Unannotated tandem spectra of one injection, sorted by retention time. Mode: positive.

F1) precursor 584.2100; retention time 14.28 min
237.0800 1.000; 239.0766 0.531; 238.0806 0.337
313.0966 0.061; 311.0986 0.047

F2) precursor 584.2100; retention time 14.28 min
535.1745 1.000; 237.0860 0.178; 534.4230 0.144
239.0545 0.122; 238.0481 0.070; 373.0825 0.054

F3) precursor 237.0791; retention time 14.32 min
219.1389 1.000; 104.0827 0.637; 179.1640 0.271
195.1836 0.182; 177.1753 0.176; 201.1808 0.129
171.2203 0.106; 218.1349 0.102; 109.0312 0.079
191.1785 0.077; 209.1421 0.075; 152.1124 0.072
140.1527 0.054; 165.1256 0.051; 180.1870 0.051
139.1599 0.041

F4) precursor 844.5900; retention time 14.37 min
827.4713 1.000; 744.7605 0.893; 523.1688 0.807
682.4391 0.724; 644.0812 0.686; 758.9975 0.635
826.2918 0.624; 760.3187 0.575; 784.2247 0.506
835.2554 0.391; 582.1367 0.362; 295.0149 0.354
545.0914 0.338; 281.1108 0.329; 800.5622 0.328
468.3958 0.321; 296.1123 0.302; 441.4904 0.290
773.5464 0.284; 781.5361 0.283; 785.7961 0.275
662.6302 0.259

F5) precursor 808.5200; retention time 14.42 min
808.5153 1.000; 371.1776 0.134; 370.1745 0.129
589.3451 0.089; 590.3476 0.085; 152.0070 0.071
372.1799 0.051; 241.1567 0.037; 219.1748 0.035
220.1782 0.028; 242.1599 0.028; 588.3433 0.025
153.0112 0.012; 243.1630 0.005

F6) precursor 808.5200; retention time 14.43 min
590.3455 1.000; 589.3665 0.890; 371.1732 0.389
752.4205 0.327; 370.1198 0.298; 588.2985 0.232
623.6181 0.180; 372.1794 0.164; 723.2403 0.098
790.4817 0.064; 751.3816 0.058; 750.2573 0.049
696.4530 0.049; 748.3846 0.048; 241.1808 0.043

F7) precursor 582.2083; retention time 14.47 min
533.1322 1.000; 237.0761 0.316; 371.1143 0.106

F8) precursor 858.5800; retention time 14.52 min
822.2543 1.000; 800.6389 0.968; 841.4217 0.935
795.2783 0.878; 840.3982 0.831; 708.2125 0.830
798.1684 0.725; 802.5389 0.604; 773.4797 0.544
538.3900 0.500; 604.3711 0.454; 700.2470 0.346
849.8845 0.336; 723.1865 0.322; 799.1265 0.313
776.4777 0.302; 814.0508 0.298; 768.3630 0.283
714.6494 0.272; 759.1150 0.272; 774.0859 0.258
812.4998 0.255

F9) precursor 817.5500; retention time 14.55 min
219.1440 1.000; 744.4525 0.595; 688.4591 0.222
743.8230 0.143; 632.3041 0.087; 742.8735 0.083
800.6137 0.081; 576.3412 0.072; 179.0686 0.050
203.1395 0.049; 757.4059 0.045; 687.4631 0.043

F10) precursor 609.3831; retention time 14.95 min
363.1728 1.000; 419.2383 0.228; 135.0807 0.217
307.1098 0.168; 268.9528 0.054; 355.0791 0.050
251.0473 0.048; 254.8172 0.047; 143.1110 0.045
327.0610 0.043; 108.8473 0.042; 514.5242 0.041
130.8400 0.040

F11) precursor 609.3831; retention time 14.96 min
475.3390 1.000; 419.1694 0.807; 591.3744 0.718
549.0978 0.600; 551.2287 0.395; 553.2739 0.353
592.4177 0.298; 363.1105 0.212; 479.2870 0.132
550.2637 0.127; 590.6472 0.100; 283.3044 0.086
227.1428 0.084; 349.1818 0.080; 337.1641 0.078
343.1240 0.077; 552.2636 0.076; 535.4722 0.071
477.2747 0.069; 527.2570 0.068; 565.1115 0.068
493.4447 0.058

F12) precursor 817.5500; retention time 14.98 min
688.4387 1.000; 800.5791 0.488; 526.2700 0.304
744.4687 0.255; 632.4243 0.223; 219.1218 0.183
772.6594 0.177; 582.4465 0.161; 687.7272 0.154
799.4069 0.151; 470.2947 0.123; 371.1793 0.085
732.1246 0.077; 759.6719 0.069; 757.5592 0.067
781.3978 0.060; 455.2709 0.059; 758.2892 0.052
509.3673 0.046; 789.5195 0.044; 525.6634 0.042
469.3896 0.042

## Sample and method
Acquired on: LTQ Velos ETD
Run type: pooled QC
Method: LC-MS/MS lipidomics, positive mode
Study: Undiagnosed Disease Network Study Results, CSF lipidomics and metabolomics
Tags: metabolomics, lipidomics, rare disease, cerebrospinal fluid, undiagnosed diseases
